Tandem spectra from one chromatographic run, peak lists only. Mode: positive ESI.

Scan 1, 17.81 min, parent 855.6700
ms2 <- data.frame(m_z = c(184.1063, 496.4179, 505.3533, 522.3864, 523.3907, 524.3705, 525.3823, 570.3445, 571.3240, 609.3860, 610.3876, 611.3470, 782.3615, 795.6443, 820.7250, 837.4525, 838.5741, 839.5540),
  I = c(3, 2, 2, 37, 73, 100, 3, 8, 12, 2, 5, 7, 2, 7, 9, 9, 13, 3))

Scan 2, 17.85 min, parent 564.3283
ms2 <- data.frame(m_z = c(150.9783, 165.0458, 195.0189, 209.0855, 239.0110, 247.1780, 253.0794, 283.0623, 291.1988, 297.1061, 327.0660, 335.2360, 421.1590, 547.2735),
  I = c(14, 3, 2, 8, 3, 1, 2, 10, 5, 2, 4, 5, 100, 23))

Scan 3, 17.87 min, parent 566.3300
ms2 <- data.frame(m_z = c(109.0228, 121.0647, 122.0679, 133.0857, 147.0801, 151.0154, 152.0188, 153.0125, 153.0464, 165.0908, 166.0939, 191.1066, 197.0385, 209.1168, 247.2052, 285.0903, 291.2314, 423.1591),
  I = c(4, 27, 2, 3, 5, 14, 5, 100, 3, 25, 2, 1, 5, 10, 14, 3, 17, 1))

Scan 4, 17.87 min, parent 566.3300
ms2 <- data.frame(m_z = c(150.9419, 153.0069, 165.0559, 197.0122, 209.0677, 241.0366, 253.0776, 285.0720, 291.2122, 297.0945, 329.1105, 335.2396, 421.1940, 422.2306, 423.1721, 536.4784, 548.5693, 549.3403),
  I = c(2, 12, 3, 2, 8, 2, 2, 10, 5, 2, 3, 5, 2, 10, 100, 1, 3, 24))

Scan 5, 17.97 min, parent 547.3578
ms2 <- data.frame(m_z = c(290.1855, 339.2640, 352.2145, 366.2780, 378.2114, 383.2635, 396.3078, 399.2661, 413.2661, 424.3139, 427.2852, 440.4259, 441.3455, 456.3333, 471.3266, 484.3276, 529.3812, 530.3718),
  I = c(9, 12, 11, 13, 29, 30, 45, 13, 19, 19, 11, 9, 78, 9, 100, 35, 9, 28))

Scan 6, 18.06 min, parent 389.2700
ms2 <- data.frame(m_z = c(129.0910, 130.0942, 233.1506, 245.1507, 315.2288, 333.1605, 389.2710),
  I = c(100, 9, 1, 23, 58, 2, 1))

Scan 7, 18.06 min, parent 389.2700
ms2 <- data.frame(m_z = c(129.0510, 129.9738, 245.1343, 315.2260, 319.1712, 333.1541, 343.2202, 371.2535),
  I = c(60, 7, 1, 100, 8, 7, 11, 2))

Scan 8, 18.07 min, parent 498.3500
ms2 <- data.frame(m_z = c(104.0707, 104.1070, 105.1101, 184.0732, 185.0768, 186.0776, 196.8242, 270.2796, 288.1446, 315.2191, 316.1766, 398.1916, 409.2480, 441.2148, 442.2194, 452.2993, 461.9519, 480.3322),
  I = c(4, 45, 18, 100, 41, 32, 3, 5, 5, 3, 3, 5, 17, 15, 43, 12, 3, 13))

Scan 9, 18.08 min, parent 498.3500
ms2 <- data.frame(m_z = c(104.0797, 105.0496, 184.0097, 185.0123, 186.0068, 288.1617, 397.1823, 409.2574, 437.3195, 441.2299, 442.2131, 451.2570, 452.2920, 478.3232, 479.3490, 480.3383, 481.3502),
  I = c(7, 3, 29, 12, 5, 2, 1, 3, 1, 12, 7, 3, 13, 4, 62, 100, 5))

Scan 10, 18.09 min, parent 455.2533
ms2 <- data.frame(m_z = c(281.1276, 303.2292, 314.2768, 345.2398, 381.2160, 385.3070),
  I = c(7, 14, 1, 1, 100, 13))

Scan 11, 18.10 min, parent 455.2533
ms2 <- data.frame(m_z = c(303.3003, 314.2692, 315.1860, 341.3215, 381.2021, 381.8579, 385.3082, 399.2364, 409.1531, 417.3541, 419.3015, 436.3752, 437.3037, 446.8526),
  I = c(2, 3, 5, 1, 100, 4, 19, 4, 2, 1, 3, 1, 15, 6))

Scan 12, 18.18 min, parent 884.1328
ms2 <- data.frame(m_z = c(339.9464, 482.0717, 510.1053, 528.0572, 623.5139, 865.6582, 866.9681),
  I = c(13, 2, 100, 11, 1, 1, 11))

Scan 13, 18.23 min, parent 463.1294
ms2 <- data.frame(m_z = c(140.9941, 197.0206, 239.7984, 239.9769, 279.1566, 295.6786, 303.2190, 347.2152, 351.2018, 353.2019, 375.2859, 389.1802, 393.2885, 407.2346, 417.3325, 431.3091, 435.3240, 456.8237),
  I = c(35, 75, 29, 23, 29, 24, 26, 28, 44, 39, 51, 100, 29, 26, 69, 42, 71, 24))

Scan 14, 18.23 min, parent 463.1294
ms2 <- data.frame(m_z = c(196.9937, 309.3589, 360.2975, 372.2066, 381.2394, 389.2060, 393.2191, 407.1806, 416.3648, 417.3021, 419.0894, 420.2483, 427.2570, 431.3225, 435.3124, 444.3313, 445.2961, 446.3015),
  I = c(36, 15, 11, 12, 17, 75, 19, 61, 14, 48, 20, 56, 37, 39, 55, 31, 100, 23))

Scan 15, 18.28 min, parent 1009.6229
ms2 <- data.frame(m_z = c(339.3179, 389.2853, 480.3107, 512.3672, 530.3146, 991.7477),
  I = c(12, 48, 19, 2, 100, 2))

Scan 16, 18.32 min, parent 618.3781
ms2 <- data.frame(m_z = c(235.1526, 255.2703, 289.3207, 305.2776, 335.1994, 336.3197, 364.3041, 433.3368, 475.3880, 477.3552, 527.1997, 531.3272, 562.4197, 583.4718, 588.3751, 599.7559, 600.4884, 601.4438),
  I = c(5, 5, 5, 6, 6, 6, 9, 10, 10, 7, 5, 46, 7, 10, 5, 8, 36, 100))

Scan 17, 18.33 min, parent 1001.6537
ms2 <- data.frame(m_z = c(480.4382, 504.4926, 522.3987, 544.3333, 550.3125, 741.6006, 760.4869, 795.9435, 833.7960, 834.6205, 878.6833, 941.7481, 945.5356, 959.5602, 966.5394, 967.4581, 983.6130, 984.7268),
  I = c(11, 11, 67, 7, 12, 9, 28, 8, 35, 100, 7, 7, 12, 8, 14, 8, 45, 13))

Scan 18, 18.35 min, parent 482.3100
ms2 <- data.frame(m_z = c(102.1401, 133.0862, 134.9054, 140.1029, 185.9159, 204.9430, 228.2832, 287.0770, 339.2885, 340.2912, 341.2940, 354.3194),
  I = c(4, 14, 4, 5, 5, 5, 6, 5, 21, 16, 100, 5))

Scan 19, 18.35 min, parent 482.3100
ms2 <- data.frame(m_z = c(283.2635, 339.2956, 340.3162, 341.2773, 342.1492, 426.3847, 464.3166, 465.3931),
  I = c(2, 17, 15, 100, 2, 2, 15, 26))

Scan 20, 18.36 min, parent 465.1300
ms2 <- data.frame(m_z = c(171.1054, 172.0804, 177.0765, 271.2596, 283.1564, 315.3292, 377.3735, 383.2720, 391.2121, 395.2854, 409.1979, 419.2782, 421.4193, 427.3251, 429.2980, 437.2377, 447.3218, 448.3478),
  I = c(100, 52, 5, 17, 27, 9, 5, 5, 27, 13, 24, 14, 7, 5, 10, 8, 43, 92))

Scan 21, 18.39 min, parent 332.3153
ms2 <- data.frame(m_z = c(86.0673, 104.0739, 118.0336, 122.0496, 245.3078, 252.2637, 271.3128, 272.2662, 284.2787, 285.3433, 288.2153, 296.3653, 313.3344, 314.2990, 315.1747),
  I = c(3, 1, 2, 71, 2, 2, 5, 1, 100, 3, 3, 4, 2, 57, 2))

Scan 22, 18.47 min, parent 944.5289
ms2 <- data.frame(m_z = c(549.4312, 584.4489, 684.5999, 689.6716, 702.4314, 703.4307, 746.7777, 793.5267, 808.6486, 821.6985, 833.5453, 853.3419, 857.4800, 859.7561, 909.0208, 909.6693, 926.5349, 927.5206),
  I = c(92, 17, 32, 13, 19, 100, 11, 89, 28, 16, 86, 20, 13, 14, 14, 35, 88, 50))

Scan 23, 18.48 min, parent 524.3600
ms2 <- data.frame(m_z = c(184.0303, 185.0249, 186.0105, 379.1277, 380.1213, 504.4369, 505.3759, 506.3391, 507.4646),
  I = c(30, 9, 2, 1, 3, 2, 100, 39, 1))

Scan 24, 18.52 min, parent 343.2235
ms2 <- data.frame(m_z = c(233.1773, 240.1914, 269.2022, 273.2241, 283.1748, 285.1885, 286.1728, 287.1287, 297.2071, 299.2196, 301.2569, 307.2281, 311.2374, 315.2205, 324.2577, 325.2184, 326.1875, 326.9540),
  I = c(9, 5, 6, 7, 6, 6, 10, 39, 11, 5, 8, 17, 6, 91, 16, 100, 5, 14))

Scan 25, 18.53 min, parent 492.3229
ms2 <- data.frame(m_z = c(104.1069, 184.0734, 270.2781, 288.2900, 300.2898, 362.1593, 363.1725, 379.1645, 380.1691, 385.3074, 386.3090, 403.1748, 418.2230, 421.2775, 422.2858, 433.2720, 436.2318, 456.3846),
  I = c(26, 100, 24, 21, 32, 26, 14, 16, 62, 51, 57, 25, 25, 22, 23, 38, 31, 14))

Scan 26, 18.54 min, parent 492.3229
ms2 <- data.frame(m_z = c(184.0562, 288.2432, 300.2666, 351.2944, 403.2575, 418.2522, 419.2990, 421.2874, 422.3995, 433.3063, 435.3311, 436.2260, 456.3571, 457.3398, 474.3254, 475.2957, 476.1330, 483.9651),
  I = c(3, 3, 5, 3, 4, 2, 7, 4, 4, 2, 5, 25, 6, 3, 23, 100, 3, 3))

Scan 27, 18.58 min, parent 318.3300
ms2 <- data.frame(m_z = c(106.0863, 107.0895, 108.0902, 299.3126, 318.3271),
  I = c(41, 14, 4, 1, 100))

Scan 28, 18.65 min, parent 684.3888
ms2 <- data.frame(m_z = c(184.0073, 341.0753, 355.1983, 419.1874, 429.2129, 475.3311, 493.4107, 541.3761, 573.3264, 596.0124, 611.3701, 628.3921, 638.4407, 649.5591, 654.4824, 665.8469, 666.6767, 667.4201),
  I = c(6, 2, 1, 9, 11, 1, 4, 1, 19, 1, 1, 1, 1, 2, 1, 1, 12, 100))

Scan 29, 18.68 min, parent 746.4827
ms2 <- data.frame(m_z = c(184.0238, 291.1760, 335.3083, 451.2575, 543.2921, 559.3804, 561.2849, 599.3383, 605.5909, 617.3499, 655.4099, 673.3295, 674.1544, 685.5229, 703.4543, 711.4828, 728.3707, 729.4823),
  I = c(36, 3, 2, 2, 4, 2, 8, 55, 34, 100, 55, 35, 1, 2, 2, 63, 8, 19))

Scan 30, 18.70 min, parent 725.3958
ms2 <- data.frame(m_z = c(333.2855, 340.0124, 351.3394, 361.3764, 362.2602, 364.2445, 365.2510, 584.4624, 627.6249, 666.5518, 669.4813, 679.4265, 682.5739, 689.5448, 690.5322, 695.5214, 707.3967, 708.4143),
  I = c(25, 20, 100, 6, 9, 27, 25, 3, 11, 18, 4, 3, 4, 5, 6, 3, 30, 52))

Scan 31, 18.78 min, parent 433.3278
ms2 <- data.frame(m_z = c(320.9903, 322.8823, 333.2131, 334.2585, 345.1824, 363.2314, 364.2772, 377.1491, 397.3052, 401.1813, 403.3150, 415.2886, 416.3071),
  I = c(2, 1, 100, 1, 7, 70, 1, 3, 1, 3, 14, 22, 3))

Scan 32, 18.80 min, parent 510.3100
ms2 <- data.frame(m_z = c(104.1069, 184.0730, 191.0336, 231.1013, 247.0961, 248.0995, 270.2787, 285.0769, 287.1626, 303.1588, 323.1277, 327.2878, 341.1381, 367.2821, 369.2895, 379.1902, 453.2637, 492.3428),
  I = c(19, 100, 7, 1, 16, 3, 2, 1, 1, 1, 1, 2, 2, 1, 5, 1, 1, 4))

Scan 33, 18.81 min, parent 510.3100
ms2 <- data.frame(m_z = c(184.0014, 190.9930, 231.0447, 247.0269, 248.0120, 287.1026, 303.1389, 341.0872, 367.2498, 368.2496, 369.2467, 370.1576, 453.2330, 454.2201, 466.3636, 474.2695, 492.3225, 493.2842),
  I = c(46, 2, 1, 12, 2, 2, 1, 2, 24, 20, 100, 2, 3, 3, 2, 1, 72, 6))

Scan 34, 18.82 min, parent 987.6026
ms2 <- data.frame(m_z = c(265.2661, 339.3041, 367.2484, 462.2501, 480.3016, 507.3280, 508.2929, 609.4321, 703.3872, 893.5244, 951.6153, 952.5591, 957.6511, 969.5935, 970.7309),
  I = c(2, 23, 53, 16, 100, 2, 65, 1, 2, 1, 2, 1, 1, 6, 1))

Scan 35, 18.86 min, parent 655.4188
ms2 <- data.frame(m_z = c(96.1339, 184.0731, 185.0774, 219.1736, 259.1689, 277.1777, 298.3096, 324.3065, 333.2372, 340.3042, 385.8641, 580.8835, 596.9124, 599.3589, 614.9330, 627.4370, 637.9772, 655.4231),
  I = c(5, 100, 12, 35, 32, 7, 34, 11, 9, 7, 5, 18, 40, 15, 8, 5, 42, 25))

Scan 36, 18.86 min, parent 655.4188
ms2 <- data.frame(m_z = c(184.0556, 259.1472, 298.3096, 323.2450, 324.2763, 377.2219, 519.3782, 543.2888, 579.5954, 581.3768, 597.0593, 598.4036, 599.3935, 600.4033, 625.5622, 637.4578, 638.2037, 639.1241),
  I = c(16, 18, 13, 3, 3, 3, 3, 3, 5, 10, 3, 2, 50, 3, 7, 100, 22, 2))

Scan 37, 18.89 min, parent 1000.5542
ms2 <- data.frame(m_z = c(265.1296, 325.2556, 327.3904, 457.3244, 475.3192, 549.3098, 569.3442, 609.3933, 741.3992, 759.3854, 792.6802, 793.5411, 832.9739, 833.5994, 964.5862, 965.5995, 982.4426, 983.5070),
  I = c(8, 2, 2, 9, 21, 100, 13, 4, 64, 69, 2, 17, 2, 48, 3, 28, 5, 4))

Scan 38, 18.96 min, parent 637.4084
ms2 <- data.frame(m_z = c(184.0734, 203.1067, 219.1745, 259.1693, 260.1728, 419.2429, 581.3476, 637.4105),
  I = c(2, 2, 10, 79, 7, 1, 3, 100))

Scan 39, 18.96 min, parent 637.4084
ms2 <- data.frame(m_z = c(184.0304, 188.0446, 203.0723, 219.1582, 259.1459, 260.2296, 379.2277, 419.2513, 581.3680),
  I = c(1, 3, 9, 2, 100, 2, 2, 1, 18))

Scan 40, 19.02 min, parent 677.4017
ms2 <- data.frame(m_z = c(184.0193, 377.2423, 399.2592, 547.3253, 548.4021, 604.3831, 607.3884, 617.4645, 621.4929, 641.3937, 647.4243, 659.4222, 660.4532),
  I = c(19, 13, 5, 7, 7, 14, 7, 68, 10, 5, 15, 20, 100))

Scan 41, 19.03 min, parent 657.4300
ms2 <- data.frame(m_z = c(184.0731, 219.1765, 233.1522, 259.1684, 298.3113, 299.3146, 303.2287, 324.3079, 325.3064, 349.2700, 354.3944, 581.8850, 582.8834, 597.9153, 598.9102, 615.9266, 638.9781, 639.9757),
  I = c(17, 14, 21, 12, 44, 48, 28, 15, 16, 46, 12, 24, 24, 54, 40, 14, 90, 100))

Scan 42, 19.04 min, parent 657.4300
ms2 <- data.frame(m_z = c(298.2547, 299.2779, 341.3396, 526.4286, 537.3140, 540.4245, 572.4034, 581.4415, 583.3312, 597.3337, 599.3293, 601.3603, 611.4653, 621.5478, 622.4601, 627.5422, 639.3249, 640.3245),
  I = c(8, 11, 7, 10, 5, 14, 5, 5, 11, 14, 8, 19, 14, 5, 7, 15, 100, 60))

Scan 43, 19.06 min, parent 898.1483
ms2 <- data.frame(m_z = c(93.0697, 97.0653, 107.0854, 111.1171, 121.1011, 131.0850, 139.1113, 149.0964, 167.1061, 177.0907, 184.0723, 340.0040, 542.1219),
  I = c(2, 1, 2, 2, 14, 2, 13, 2, 2, 2, 2, 100, 5))

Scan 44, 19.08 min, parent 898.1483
ms2 <- data.frame(m_z = c(339.9637, 496.1122, 524.0897, 524.9484, 542.1051, 637.5955, 837.6229, 838.5786, 879.5044, 880.5067, 881.2405),
  I = c(13, 3, 100, 2, 13, 1, 1, 1, 2, 3, 10))

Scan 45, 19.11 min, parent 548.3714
ms2 <- data.frame(m_z = c(184.0044, 199.0121, 265.1695, 293.0913, 390.2570, 419.1422, 429.1934, 443.2540, 457.2050, 461.1570, 475.2698, 478.4083, 485.2813, 505.2211, 513.3365, 530.3830, 531.3765),
  I = c(41, 1, 1, 4, 3, 1, 2, 1, 2, 1, 5, 1, 7, 1, 4, 100, 13))

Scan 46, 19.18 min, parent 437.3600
ms2 <- data.frame(m_z = c(177.0379, 178.0911, 270.2444, 325.0056, 353.3070, 355.1574, 363.2082, 367.2441, 377.1971, 381.1810, 391.2541, 393.2476, 395.2447, 401.2886, 402.2950, 409.2507, 419.2854, 420.3033),
  I = c(63, 31, 4, 7, 4, 13, 9, 12, 6, 31, 9, 6, 4, 87, 8, 19, 100, 79))

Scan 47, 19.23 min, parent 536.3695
ms2 <- data.frame(m_z = c(124.9159, 184.0319, 281.0009, 315.1987, 364.2403, 379.1612, 449.3232, 480.2453, 501.3011, 503.0977, 517.5130, 518.3793, 519.1963, 520.9164),
  I = c(1, 100, 2, 2, 19, 3, 1, 1, 1, 3, 1, 95, 12, 2))

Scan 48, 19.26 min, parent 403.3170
ms2 <- data.frame(m_z = c(143.0677, 144.0650, 233.1327, 251.1585, 293.2167, 303.2119, 311.2405, 315.2095, 315.8657, 321.2292, 329.1985, 333.2296, 343.2195, 347.1774, 367.1992, 373.2841, 385.2365, 403.3141),
  I = c(11, 3, 1, 30, 2, 10, 8, 34, 2, 4, 3, 100, 5, 9, 2, 1, 21, 10))

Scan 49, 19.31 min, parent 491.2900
ms2 <- data.frame(m_z = c(183.0736, 193.1159, 221.0932, 239.1316, 339.2359, 385.3345, 389.2046, 391.2401, 399.2308, 407.2397, 417.2112, 421.2881, 435.2261, 445.3438, 447.3129, 455.3017, 473.2788, 474.2261),
  I = c(12, 18, 40, 27, 2, 3, 4, 3, 5, 2, 30, 9, 100, 2, 13, 24, 78, 2))

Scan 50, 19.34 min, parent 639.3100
ms2 <- data.frame(m_z = c(219.1743, 260.1728, 337.0237, 338.0270, 393.0856, 394.0893, 395.0916, 470.1211, 471.1236, 525.1800, 526.1836, 527.1863, 527.3004, 581.2432, 582.2465, 583.2490, 583.3623, 639.3123),
  I = c(79, 4, 9, 7, 13, 15, 8, 9, 5, 14, 54, 46, 15, 11, 86, 100, 24, 8))

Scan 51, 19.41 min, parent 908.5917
ms2 <- data.frame(m_z = c(272.2570, 589.6638, 624.1069, 647.6796, 648.6010, 681.5363, 705.7886, 723.5410, 745.3823, 779.3968, 817.5367, 834.6800, 835.5305, 852.5459, 873.6578, 878.1084, 890.5945, 891.6750),
  I = c(38, 11, 10, 11, 18, 13, 11, 12, 17, 12, 12, 11, 11, 11, 31, 10, 100, 49))

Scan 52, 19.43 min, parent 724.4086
ms2 <- data.frame(m_z = c(361.2940, 364.2129, 366.1046, 539.5096, 583.5605, 600.6467, 637.4346, 650.3583, 668.3923, 678.4830, 681.5809, 688.6109, 689.5577, 690.5681, 692.4867, 694.3353, 706.5223, 707.5660),
  I = c(24, 100, 2, 5, 6, 5, 9, 2, 2, 3, 5, 4, 5, 6, 2, 5, 35, 15))

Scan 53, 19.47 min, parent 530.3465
ms2 <- data.frame(m_z = c(99.0807, 103.0390, 120.9657, 131.1063, 135.0802, 149.0597, 150.0630, 161.0958, 163.1116, 164.1149, 165.1180, 173.0957, 191.1064, 209.1171, 265.1796, 366.1988, 367.2003, 389.3027),
  I = c(4, 4, 4, 8, 41, 7, 3, 17, 22, 17, 6, 5, 49, 5, 100, 3, 6, 12))

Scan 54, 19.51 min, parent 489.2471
ms2 <- data.frame(m_z = c(201.0954, 323.2841, 359.1129, 377.2446, 400.1656, 401.0427, 415.2005, 418.3224, 419.3252, 429.3064, 433.2050, 443.2490, 453.2954, 457.2137, 470.3351, 471.2468, 472.2202, 480.5585),
  I = c(5, 2, 6, 4, 6, 6, 26, 2, 3, 4, 100, 6, 32, 2, 4, 81, 5, 6))

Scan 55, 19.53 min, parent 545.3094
ms2 <- data.frame(m_z = c(184.0475, 235.0143, 285.1433, 323.2166, 362.2454, 404.3642, 433.1739, 471.3013, 475.3978, 485.2632, 486.3359, 489.2315, 509.4042, 510.4140, 517.3638, 527.3085, 528.3650, 529.1234),
  I = c(3, 3, 4, 6, 2, 2, 6, 11, 2, 8, 12, 36, 2, 3, 3, 100, 43, 2))

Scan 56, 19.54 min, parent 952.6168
ms2 <- data.frame(m_z = c(609.5450, 613.3514, 620.9756, 622.5018, 692.5926, 770.5375, 811.6949, 867.6177, 868.3317, 882.6400, 896.5606, 906.5903, 910.0688, 916.6320, 917.4711, 934.7290, 935.7043, 936.3763),
  I = c(14, 19, 13, 19, 14, 17, 14, 100, 15, 23, 20, 30, 17, 67, 32, 77, 77, 15))

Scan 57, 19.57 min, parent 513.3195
ms2 <- data.frame(m_z = c(135.0231, 184.0144, 191.0498, 209.0637, 221.0490, 265.1706, 341.1482, 415.1702, 421.2186, 439.3674, 457.2743, 467.3787, 468.4438, 469.3657, 477.3511, 494.3703, 495.3545, 496.3735),
  I = c(12, 14, 19, 87, 11, 38, 48, 15, 15, 8, 45, 15, 9, 20, 12, 100, 100, 32))

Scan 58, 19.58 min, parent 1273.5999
ms2 <- data.frame(m_z = c(337.0858, 469.0257, 525.1946, 525.9525, 581.2409, 637.3299),
  I = c(1, 5, 10, 1, 34, 100))

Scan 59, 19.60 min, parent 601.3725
ms2 <- data.frame(m_z = c(313.3046, 319.2572, 339.2760, 341.3239, 345.3131, 351.2041, 369.1634, 381.2048, 481.0292, 527.5021, 544.4302, 545.3438, 565.3057, 566.2119, 571.3622, 583.3591, 584.3970, 592.8154),
  I = c(2, 5, 2, 4, 2, 15, 5, 4, 3, 3, 4, 13, 8, 2, 100, 25, 13, 3))

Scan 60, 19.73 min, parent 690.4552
ms2 <- data.frame(m_z = c(184.0485, 364.3359, 505.2530, 543.2983, 561.2597, 562.3798, 569.3132, 571.3799, 599.4421, 616.1272, 617.3297, 618.0146, 631.3511, 634.4245, 655.4916, 672.6259, 673.4627, 681.6833),
  I = c(2, 1, 9, 13, 100, 1, 2, 1, 21, 3, 93, 3, 1, 1, 10, 10, 11, 5))

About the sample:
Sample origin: Homo sapiens
MS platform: LTQ Orbitrap Velos
Preparation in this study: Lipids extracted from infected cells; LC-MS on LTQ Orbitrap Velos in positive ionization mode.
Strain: 2B4
Material: cells
Dose: MOI 5
Time: 0 h post-infection
Treatment: icSARS-CoV delta ORF6 mutant infection
Method: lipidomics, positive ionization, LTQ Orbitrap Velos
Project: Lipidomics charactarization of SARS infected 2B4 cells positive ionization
